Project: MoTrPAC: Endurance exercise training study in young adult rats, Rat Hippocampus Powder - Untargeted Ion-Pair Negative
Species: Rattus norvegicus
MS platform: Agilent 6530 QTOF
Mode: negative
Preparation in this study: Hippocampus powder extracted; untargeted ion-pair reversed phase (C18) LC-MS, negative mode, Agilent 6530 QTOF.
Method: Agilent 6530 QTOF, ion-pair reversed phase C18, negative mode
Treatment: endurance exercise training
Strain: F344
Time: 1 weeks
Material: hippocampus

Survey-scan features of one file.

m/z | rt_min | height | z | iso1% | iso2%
323.078 | 1.43 | 7.6e3 | - | - | -
877.204 | 1.43 | 5.0e3 | - | - | -
647.163 | 1.43 | 4.3e3 | - | - | -
605.116 | 1.45 | 1.4e4 | - | - | -
78.960 | 1.47 | 4.4e3 | - | - | -
788.183 | 1.52 | 6.7e3 | - | - | -
929.201 | 1.52 | 5.6e3 | 1 | 25 | -
887.154 | 1.53 | 7.8e3 | 1 | 28 | 11
1050.155 | 1.53 | 4.8e3 | - | - | -
1070.220 | 1.53 | 4.3e3 | - | - | -
1028.172 | 1.55 | 5.5e3 | - | - | -
768.117 | 1.55 | 4.8e3 | 1 | 21 | -
1169.191 | 1.55 | 4.3e3 | - | - | -
444.032 | 1.57 | 5.5e3 | - | - | -
909.136 | 1.57 | 4.4e3 | - | - | -
1191.173 | 1.58 | 4.9e3 | 1 | 30 | -
704.088 | 1.58 | 4.7e3 | 1 | 25 | -
845.107 | 1.60 | 6.7e3 | 1 | 19 | -
135.032 | 2.02 | 4.5e3 | - | - | -
1037.931 | 2.08 | 4.2e3 | - | - | -
151.026 | 2.23 | 1.3e4 | 1 | 6 | -
243.063 | 2.38 | 2.6e4 | 1 | 12 | -
374.157 | 2.38 | 2.2e4 | 1 | 20 | -
380.178 | 2.38 | 5.7e3 | - | - | -
283.164 | 2.38 | 5.6e3 | 1 | 26 | -
436.243 | 2.38 | 4.6e3 | - | - | -
549.216 | 2.38 | 4.2e3 | 1 | 27 | -
396.139 | 2.40 | 1.2e4 | 1 | 17 | -
487.132 | 2.43 | 2.4e4 | 1 | 27 | 7
116.929 | 2.45 | 1.0e4 | - | - | -
158.940 | 3.26 | 4.2e3 | - | - | -
245.972 | 3.65 | 1.6e4 | 1 | 25 | 6
183.971 | 3.66 | 2.1e4 | - | - | -
132.924 | 3.66 | 6.3e3 | - | - | -
115.921 | 3.70 | 6.4e3 | - | - | -
102.057 | 3.71 | 7.9e3 | - | - | -
201.982 | 3.71 | 5.1e3 | - | - | -
331.047 | 3.73 | 5.0e3 | - | - | -
146.046 | 3.75 | 4.8e4 | 1 | 8 | 2
215.961 | 3.75 | 8.9e3 | 1 | 24 | -
99.926 | 3.75 | 5.5e3 | - | - | -
132.924 | 4.28 | 7.0e3 | - | - | -
115.921 | 4.29 | 1.3e4 | - | - | -
231.956 | 4.29 | 9.3e3 | 1 | 26 | -
143.976 | 4.31 | 5.5e3 | - | - | -
99.926 | 4.33 | 5.3e3 | - | - | -
116.929 | 4.68 | 5.5e3 | - | - | -
980.017 | 4.73 | 1.9e5 | 1 | 22 | 5
1037.931 | 4.73 | 1.5e4 | 1 | 33 | 11
1040.037 | 4.73 | 1.2e4 | - | - | -
1079.941 | 4.73 | 1.2e4 | 1 | 27 | 8
955.972 | 4.73 | 9.4e3 | 1 | 27 | 38
982.994 | 4.73 | 7.4e3 | - | - | -
1051.946 | 4.73 | 6.3e3 | 1 | 44 | 10
158.939 | 4.74 | 6.1e3 | 1 | 16 | -
547.122 | 4.91 | 1.2e4 | - | - | -
605.036 | 4.93 | 4.4e3 | - | - | -
487.101 | 4.94 | 1.0e4 | 1 | 17 | -
445.054 | 5.21 | 1.0e4 | 1 | 16 | -
273.039 | 5.57 | 1.9e4 | 1 | 12 | -
440.106 | 5.69 | 2.3e4 | 1 | 28 | 6
175.025 | 5.69 | 1.6e4 | 1 | 7 | -
134.048 | 5.69 | 7.2e3 | 1 | 10 | -
587.103 | 5.69 | 4.9e3 | 1 | 30 | 15
173.010 | 5.69 | 4.4e3 | - | - | -
533.187 | 5.71 | 1.0e4 | 1 | 27 | 5
586.098 | 5.71 | 6.4e3 | - | - | -
511.028 | 5.71 | 4.5e3 | 1 | 25 | -
493.017 | 5.72 | 5.9e3 | 1 | 25 | 10
1087.324 | 5.72 | 5.6e3 | 1 | 47 | 27
308.099 | 5.89 | 1.6e4 | 1 | 15 | -
617.205 | 5.89 | 1.5e4 | 1 | 25 | 9
500.126 | 5.89 | 1.4e4 | 1 | 18 | -
191.020 | 5.89 | 7.9e3 | 1 | 11 | -
518.136 | 5.89 | 4.3e3 | 1 | 25 | -
209.030 | 5.89 | 4.0e3 | - | - | -
554.149 | 5.91 | 1.2e4 | 1 | 22 | -
245.044 | 5.91 | 7.6e3 | - | - | -
298.024 | 5.94 | 1.4e4 | - | - | -
406.076 | 5.94 | 9.3e3 | - | - | -
582.068 | 5.94 | 7.5e3 | 1 | 17 | 6
722.989 | 5.94 | 4.6e3 | - | - | -
560.140 | 5.96 | 7.1e3 | 1 | 18 | 9
680.045 | 5.96 | 6.0e3 | 1 | 12 | -
639.766 | 5.96 | 5.2e3 | - | - | -
194.947 | 5.97 | 5.2e4 | - | - | -
96.970 | 5.97 | 3.3e4 | - | - | -
292.924 | 5.97 | 2.7e4 | - | - | -
176.936 | 5.97 | 2.0e4 | - | - | -
390.901 | 5.97 | 1.8e4 | - | - | -
488.878 | 5.97 | 1.2e4 | - | - | -
78.960 | 5.97 | 1.0e4 | - | - | -
586.855 | 5.97 | 5.3e3 | - | - | -
618.160 | 5.99 | 4.0e3 | - | - | -
957.970 | 6.04 | 4.3e3 | - | - | -
532.842 | 6.04 | 4.2e3 | - | - | -
526.824 | 6.04 | 4.1e3 | - | - | -
134.895 | 6.07 | 1.2e4 | - | - | -
744.760 | 6.07 | 4.7e3 | - | - | -
136.892 | 6.12 | 4.7e3 | - | - | -
639.012 | 6.22 | 5.4e3 | - | - | -
519.053 | 6.24 | 3.2e4 | 1 | 15 | 4
955.972 | 6.24 | 1.3e4 | 1 | 21 | -
801.064 | 6.24 | 9.3e3 | 1 | 30 | -
1061.093 | 6.24 | 6.2e3 | 1 | 31 | 12
259.023 | 6.24 | 4.6e3 | - | - | -
779.082 | 6.24 | 4.0e3 | 1 | 25 | -
1010.027 | 6.46 | 1.0e4 | 1 | 28 | -
519.052 | 6.59 | 7.0e3 | 1 | 15 | 8
259.023 | 6.67 | 5.3e3 | - | - | -
431.036 | 6.71 | 1.0e4 | 1 | 13 | -
819.027 | 6.71 | 5.1e3 | 1 | 18 | -
625.031 | 6.72 | 8.4e3 | 1 | 17 | -
797.045 | 6.72 | 4.1e3 | 1 | 21 | -
991.039 | 6.72 | 4.1e3 | 1 | 26 | -
343.020 | 6.74 | 2.9e4 | 1 | 10 | -
537.016 | 6.74 | 2.1e4 | 1 | 12 | 6
171.007 | 6.74 | 1.4e4 | - | - | -
709.030 | 6.74 | 9.8e3 | - | - | -
365.003 | 6.74 | 6.9e3 | 1 | 12 | -
903.025 | 6.74 | 6.9e3 | 1 | 19 | -
731.011 | 6.74 | 6.1e3 | - | - | -
558.999 | 6.74 | 5.5e3 | - | - | -
515.034 | 6.74 | 4.6e3 | 1 | 19 | -
925.007 | 6.76 | 4.3e3 | 1 | 21 | -
828.989 | 6.76 | 4.2e3 | - | - | -
270.932 | 6.82 | 7.4e3 | 1 | 12 | -
866.082 | 6.82 | 4.1e3 | - | - | -
672.086 | 6.84 | 1.7e4 | 1 | 48 | 17
522.054 | 6.84 | 6.0e3 | - | - | -
598.049 | 6.84 | 5.0e3 | 1 | 25 | -
845.104 | 6.84 | 4.8e3 | 1 | 49 | -
1023.134 | 6.84 | 4.3e3 | - | - | -
694.068 | 6.84 | 4.1e3 | 1 | 39 | -
478.090 | 6.86 | 8.7e4 | 1 | 17 | 8
500.072 | 6.86 | 3.0e4 | 1 | 17 | 9
829.137 | 6.86 | 1.5e4 | 1 | 33 | 21
1001.150 | 6.86 | 1.0e4 | 1 | 56 | 33
566.107 | 6.86 | 9.6e3 | 1 | 30 | 12
823.122 | 6.86 | 8.8e3 | 1 | 31 | 20
927.113 | 6.86 | 6.5e3 | 1 | 38 | 26
1152.189 | 6.86 | 5.7e3 | 1 | 59 | 41
979.166 | 6.86 | 4.9e3 | - | - | -
1158.202 | 6.86 | 4.7e3 | 1 | 59 | 42
755.101 | 6.86 | 4.6e3 | 1 | 26 | -
306.077 | 6.87 | 2.6e5 | 1 | 15 | 5
635.142 | 6.87 | 1.5e5 | 1 | 25 | 13
613.160 | 6.87 | 1.0e5 | 1 | 27 | 14
807.156 | 6.87 | 3.7e4 | 1 | 29 | 16
964.207 | 6.87 | 1.8e4 | 1 | 40 | 25
651.109 | 6.87 | 1.2e4 | 1 | 29 | -
657.124 | 6.87 | 1.2e4 | 1 | 25 | 17
980.172 | 6.87 | 1.0e4 | 1 | 41 | 27
1136.219 | 6.87 | 9.5e3 | 1 | 44 | 33
733.118 | 6.87 | 8.8e3 | 1 | 25 | 19
1062.183 | 6.87 | 5.2e3 | 1 | 44 | 27
998.144 | 6.87 | 4.7e3 | 1 | 38 | 57
986.189 | 6.87 | 4.3e3 | 1 | 42 | 31
406.001 | 6.87 | 4.0e3 | - | - | -
958.191 | 6.89 | 1.1e4 | 1 | 42 | 30
473.102 | 6.89 | 9.8e3 | 1 | 31 | 15
426.035 | 6.89 | 5.1e3 | - | - | -
404.050 | 6.89 | 4.2e3 | 1 | 28 | -
328.059 | 6.91 | 1.4e4 | 1 | 14 | 7
166.018 | 6.91 | 6.2e3 | - | - | -
669.080 | 6.91 | 5.4e3 | 1 | 45 | 65
607.133 | 6.91 | 5.1e3 | 1 | 30 | -
272.089 | 6.91 | 4.7e3 | - | - | -
769.116 | 6.92 | 9.1e3 | 1 | 27 | -
763.099 | 6.92 | 6.5e3 | - | - | -
440.052 | 6.94 | 1.5e4 | 1 | 17 | 8
418.069 | 6.94 | 8.2e3 | - | - | -
1031.989 | 6.94 | 5.1e3 | 1 | 22 | -
462.034 | 6.94 | 4.2e3 | - | - | -
574.026 | 6.97 | 4.1e3 | 1 | 22 | -
796.075 | 7.15 | 1.3e4 | 1 | 31 | -
906.135 | 7.15 | 4.3e3 | 1 | 46 | -
774.094 | 7.17 | 5.7e4 | 1 | 28 | 6
892.120 | 7.17 | 8.5e3 | 1 | 27 | -
698.078 | 7.19 | 4.2e3 | 1 | 25 | 59
662.102 | 7.20 | 3.3e5 | 1 | 26 | 6
540.054 | 7.20 | 2.0e5 | 1 | 20 | 4
993.656 | 7.20 | 5.3e4 | 2 | 81 | -
760.077 | 7.20 | 4.0e4 | 1 | 29 | 12
1004.647 | 7.20 | 1.1e4 | 2 | 79 | -
834.115 | 7.20 | 8.9e3 | 1 | 32 | 12
762.027 | 7.20 | 8.8e3 | 1 | 33 | 15
932.632 | 7.20 | 5.1e3 | 2 | 71 | -
744.104 | 7.22 | 2.4e4 | 1 | 28 | 8
684.083 | 7.24 | 2.3e4 | 1 | 24 | 7
562.036 | 7.24 | 7.4e3 | 1 | 26 | -
644.039 | 7.24 | 6.8e3 | 1 | 30 | -
782.060 | 7.25 | 5.4e3 | 1 | 26 | -
720.053 | 7.25 | 4.5e3 | - | - | -
725.097 | 7.27 | 8.1e3 | - | - | -
747.080 | 7.27 | 5.9e3 | - | - | -
985.153 | 7.29 | 3.5e4 | 1 | 40 | 15
922.131 | 7.30 | 1.5e4 | 1 | 39 | 13
1007.134 | 7.30 | 1.5e4 | 1 | 42 | 16
944.113 | 7.32 | 8.1e3 | 1 | 34 | 13
582.074 | 7.32 | 7.2e3 | 1 | 24 | -
645.096 | 7.32 | 5.4e3 | 1 | 31 | -
146.966 | 7.39 | 8.9e3 | - | - | -
146.966 | 7.65 | 9.9e3 | - | - | -
130.945 | 7.67 | 4.8e3 | - | - | -
378.098 | 7.70 | 5.8e3 | 1 | 21 | -
325.015 | 7.70 | 4.9e3 | - | - | -
638.128 | 7.72 | 5.3e3 | 1 | 22 | 17
259.022 | 7.74 | 5.4e3 | - | - | -
541.034 | 7.74 | 4.3e3 | - | - | -
519.052 | 7.75 | 8.2e3 | 1 | 26 | -
583.059 | 7.87 | 1.8e4 | 1 | 23 | 8
493.027 | 7.87 | 1.3e4 | 1 | 17 | 6
647.065 | 7.89 | 1.2e5 | 1 | 23 | 8
669.047 | 7.89 | 2.0e4 | 1 | 21 | -
323.029 | 7.89 | 1.5e4 | 1 | 13 | -
993.082 | 7.89 | 1.4e4 | 1 | 32 | -
971.100 | 7.89 | 1.4e4 | 1 | 45 | 13
929.076 | 7.89 | 6.3e3 | 1 | 28 | 19
345.011 | 7.89 | 6.3e3 | 1 | 10 | -
951.059 | 7.89 | 4.6e3 | 1 | 37 | -
515.009 | 7.89 | 4.2e3 | 1 | 21 | -
422.954 | 7.89 | 4.1e3 | - | - | -
1015.063 | 7.90 | 8.8e3 | 1 | 35 | 17
408.007 | 7.90 | 6.3e3 | 1 | 18 | -
686.039 | 7.99 | 3.1e4 | 1 | 25 | 8
671.029 | 7.99 | 2.4e4 | 1 | 25 | 7
1034.060 | 7.99 | 4.9e3 | 1 | 34 | -
1056.041 | 7.99 | 4.9e3 | 1 | 40 | -
1049.070 | 7.99 | 4.4e3 | 1 | 46 | -
695.039 | 8.02 | 2.5e4 | 1 | 31 | 7
1058.070 | 8.02 | 1.4e4 | 1 | 39 | 12
347.016 | 8.02 | 1.3e4 | 1 | 12 | -
1080.051 | 8.02 | 1.1e4 | 1 | 41 | 13
1102.030 | 8.02 | 5.6e3 | 1 | 44 | 26
817.000 | 8.02 | 4.1e3 | - | - | -
710.048 | 8.04 | 9.4e4 | 1 | 29 | 7
1073.080 | 8.04 | 3.7e4 | 1 | 44 | 14
726.061 | 8.04 | 3.0e4 | - | - | -
1095.061 | 8.04 | 2.7e4 | - | - | -
732.028 | 8.04 | 1.3e4 | 1 | 30 | 8
748.040 | 8.04 | 7.4e3 | - | - | -
832.009 | 8.04 | 7.0e3 | - | - | -
1118.044 | 8.04 | 6.7e3 | 1 | 40 | -
1090.095 | 8.04 | 5.0e3 | 1 | 22 | -
146.966 | 8.12 | 9.8e3 | - | - | -
61.989 | 8.34 | 4.2e3 | - | - | -
1169.121 | 8.47 | 5.6e3 | - | - | -
431.033 | 8.49 | 1.3e4 | - | - | -
1079.136 | 8.49 | 4.4e3 | - | - | -
709.119 | 8.49 | 4.1e3 | - | - | -
1064.168 | 8.50 | 1.6e4 | - | - | -
446.987 | 8.50 | 4.5e3 | 1 | 36 | -
1073.657 | 8.50 | 4.1e3 | - | - | -
708.138 | 8.52 | 8.0e3 | - | - | -
1055.201 | 8.52 | 5.7e3 | - | - | -
693.120 | 8.54 | 1.6e6 | 1 | 26 | 6
1040.184 | 8.54 | 6.9e5 | 1 | 43 | 13
59.960 | 8.54 | 8.1e3 | - | - | -
346.056 | 8.55 | 1.5e5 | 1 | 14 | 3
565.167 | 8.55 | 2.0e4 | 1 | 28 | 7
1062.164 | 8.57 | 1.4e5 | 1 | 40 | -
715.101 | 8.57 | 8.1e4 | 1 | 25 | 7
445.982 | 8.57 | 1.6e4 | - | - | -
428.059 | 8.57 | 1.6e4 | 1 | 20 | 5
1062.665 | 8.57 | 8.4e3 | 1 | 21 | -
409.052 | 8.57 | 6.7e3 | - | - | -
1073.155 | 8.57 | 6.4e3 | 1 | 43 | -
791.088 | 8.57 | 5.8e3 | 1 | 25 | -
444.029 | 8.57 | 5.5e3 | 1 | 19 | -
737.083 | 8.59 | 6.3e3 | 1 | 31 | -
450.042 | 8.59 | 4.2e3 | - | - | -
813.073 | 8.59 | 4.0e3 | - | - | -
1084.146 | 8.60 | 3.6e4 | 1 | 40 | -
1078.135 | 8.60 | 8.6e3 | - | - | -
606.085 | 8.60 | 4.1e3 | - | - | -
510.062 | 8.62 | 5.2e3 | 1 | 25 | -
800.079 | 8.63 | 9.3e3 | 1 | 27 | -
1169.123 | 8.63 | 5.9e3 | 1 | 51 | 20
1100.118 | 8.63 | 4.3e3 | - | - | -
146.966 | 8.68 | 7.4e3 | - | - | -
980.017 | 8.73 | 1.3e5 | 1 | 24 | 5
982.991 | 8.73 | 9.1e4 | 1 | 21 | 4
955.971 | 8.73 | 6.4e3 | - | - | -
633.127 | 8.98 | 7.7e4 | 1 | 27 | 14
655.108 | 8.98 | 1.7e4 | 1 | 21 | 12
958.207 | 8.98 | 1.4e4 | 1 | 43 | 21
940.197 | 8.98 | 9.7e3 | - | - | -
980.188 | 8.98 | 7.6e3 | 1 | 51 | -
649.096 | 8.98 | 6.3e3 | 1 | 34 | -
506.156 | 8.98 | 5.3e3 | 1 | 44 | 16
962.181 | 8.98 | 4.2e3 | 1 | 45 | -
711.070 | 9.02 | 5.3e3 | - | - | -
611.146 | 9.03 | 1.1e6 | 1 | 27 | 15
652.171 | 9.05 | 4.4e3 | 1 | 33 | 16
554.123 | 9.10 | 5.3e3 | 1 | 31 | -
1038.022 | 9.17 | 5.0e3 | 1 | 25 | -
822.180 | 9.20 | 9.1e3 | 1 | 29 | -
844.162 | 9.22 | 6.1e3 | 1 | 44 | -
536.069 | 9.22 | 6.0e3 | 1 | 25 | 11
146.966 | 9.27 | 7.6e3 | - | - | -
846.158 | 9.27 | 7.4e3 | 1 | 29 | -
613.141 | 9.28 | 1.1e5 | 1 | 26 | 6
698.118 | 9.28 | 9.8e3 | 1 | 32 | -
635.122 | 9.28 | 7.2e3 | 1 | 22 | -
837.087 | 9.30 | 4.8e3 | 1 | 26 | 19
604.070 | 9.32 | 8.2e4 | 1 | 21 | -
626.051 | 9.32 | 8.0e3 | 1 | 19 | -
599.194 | 9.32 | 6.9e3 | 1 | 20 | -
565.048 | 9.33 | 2.0e5 | 1 | 18 | 4
587.030 | 9.33 | 1.9e4 | 1 | 17 | 10
1170.123 | 9.33 | 1.7e4 | 1 | 42 | -
1153.084 | 9.33 | 1.3e4 | 1 | 41 | 15
1192.104 | 9.33 | 1.1e4 | 1 | 39 | -
1175.065 | 9.33 | 5.5e3 | 1 | 37 | 18
1179.194 | 9.33 | 5.5e3 | 1 | 43 | 21
1131.101 | 9.35 | 2.3e4 | 1 | 37 | 13
1172.128 | 9.37 | 5.0e4 | 1 | 39 | 15
1194.109 | 9.37 | 1.9e4 | 1 | 40 | 17
606.075 | 9.38 | 4.0e5 | 1 | 20 | 5
784.060 | 9.38 | 8.1e3 | 1 | 28 | -
628.056 | 9.40 | 2.0e4 | 1 | 19 | 7
762.077 | 9.40 | 1.5e4 | 1 | 29 | 10
803.104 | 9.42 | 3.1e4 | 1 | 30 | 10
825.086 | 9.42 | 1.5e4 | 1 | 32 | 12
302.100 | 9.47 | 4.2e3 | - | - | -
782.143 | 9.48 | 4.3e3 | 1 | 41 | -
562.084 | 9.50 | 8.9e3 | 1 | 34 | 9
568.101 | 9.52 | 4.2e4 | 1 | 20 | 6
781.098 | 9.52 | 5.9e3 | - | - | -
371.071 | 9.53 | 6.4e4 | 1 | 14 | 3
588.075 | 9.53 | 1.9e4 | 1 | 22 | -
787.113 | 9.53 | 1.9e4 | 1 | 30 | 7
590.083 | 9.53 | 1.6e4 | 1 | 21 | 5
765.130 | 9.53 | 1.5e4 | 1 | 26 | 8
393.053 | 9.53 | 9.4e3 | 1 | 18 | -
809.095 | 9.53 | 9.3e3 | 1 | 24 | 11
785.104 | 9.53 | 8.8e3 | 1 | 31 | -
1006.124 | 9.53 | 7.4e3 | 1 | 38 | 18
584.068 | 9.53 | 5.7e3 | 1 | 31 | 9
1022.108 | 9.53 | 5.0e3 | - | - | -
807.087 | 9.53 | 4.5e3 | 1 | 41 | -
984.142 | 9.53 | 4.4e3 | 1 | 48 | -
1095.043 | 9.53 | 4.2e3 | 1 | 32 | 15
1028.107 | 9.53 | 4.1e3 | 1 | 34 | 17
174.041 | 9.55 | 2.5e4 | 1 | 9 | -
755.095 | 9.62 | 4.8e3 | 1 | 30 | -
777.076 | 9.62 | 4.3e3 | 1 | 34 | -
1139.116 | 9.63 | 9.9e3 | 1 | 34 | 17
1161.098 | 9.63 | 6.9e3 | 1 | 31 | 18
643.043 | 9.63 | 6.6e3 | 1 | 23 | 11
558.065 | 9.65 | 1.0e5 | 1 | 20 | 5
1117.136 | 9.65 | 8.5e3 | 1 | 50 | 12
580.046 | 9.65 | 7.8e3 | 1 | 25 | -
788.068 | 9.65 | 7.4e3 | 1 | 32 | 18
810.050 | 9.65 | 5.7e3 | 1 | 25 | 18
525.020 | 9.65 | 4.3e3 | 1 | 21 | -
1001.089 | 9.67 | 1.2e4 | 1 | 36 | 12
665.068 | 9.67 | 7.8e3 | 1 | 23 | 14
207.015 | 9.67 | 5.6e3 | - | - | -
1023.070 | 9.68 | 9.0e3 | 1 | 37 | 11
442.017 | 9.70 | 1.5e4 | 1 | 15 | 4
885.041 | 9.70 | 7.8e3 | 1 | 39 | -
907.023 | 9.70 | 6.5e3 | 1 | 25 | -
846.019 | 9.70 | 4.2e3 | 1 | 32 | -
195.992 | 9.77 | 4.4e3 | - | - | -
507.140 | 9.78 | 4.7e3 | 1 | 35 | 16
742.068 | 9.80 | 4.8e4 | 1 | 24 | 7
840.035 | 9.80 | 1.4e4 | 1 | 26 | 14
620.021 | 9.80 | 5.1e3 | 1 | 22 | 13
862.019 | 9.80 | 4.5e3 | 1 | 28 | -
784.067 | 9.82 | 7.5e3 | 1 | 28 | -
686.099 | 9.83 | 1.5e4 | 1 | 32 | -
762.086 | 9.83 | 6.0e3 | 1 | 37 | -
1124.062 | 9.83 | 4.1e3 | 1 | 42 | -
664.118 | 9.85 | 2.0e5 | 1 | 26 | 6
1026.094 | 9.85 | 1.2e4 | 1 | 33 | -
1082.063 | 9.85 | 8.1e3 | 1 | 35 | 14
1004.113 | 9.87 | 2.4e4 | 1 | 34 | 10
1040.962 | 9.88 | 2.2e4 | 1 | 23 | 13
700.967 | 9.88 | 1.9e4 | 1 | 18 | 7
1091.147 | 9.88 | 1.2e4 | 1 | 44 | 27
1062.944 | 9.88 | 6.9e3 | 1 | 28 | -
1018.980 | 9.88 | 4.9e3 | 1 | 28 | -
678.985 | 9.90 | 5.7e4 | 1 | 14 | 7
338.989 | 9.90 | 5.0e4 | 1 | 7 | 4
1127.995 | 9.90 | 3.0e4 | 1 | 29 | 11
1106.014 | 9.90 | 2.5e4 | 1 | 29 | 9
766.019 | 9.92 | 1.8e5 | 1 | 20 | 7
426.022 | 9.92 | 9.4e4 | 1 | 14 | 4
572.080 | 9.92 | 3.1e4 | 1 | 19 | 6
788.000 | 9.92 | 2.4e4 | 1 | 22 | 10
1193.047 | 9.92 | 2.4e4 | 1 | 35 | 14
1149.977 | 9.92 | 8.8e3 | 1 | 30 | 16
853.052 | 9.93 | 7.5e4 | 1 | 26 | 7
796.029 | 9.93 | 8.1e3 | 1 | 23 | 14
809.982 | 9.93 | 6.0e3 | 1 | 20 | -
511.000 | 9.93 | 5.5e3 | 1 | 17 | -
708.996 | 9.93 | 4.4e3 | - | - | -
999.108 | 9.93 | 4.1e3 | 1 | 34 | -
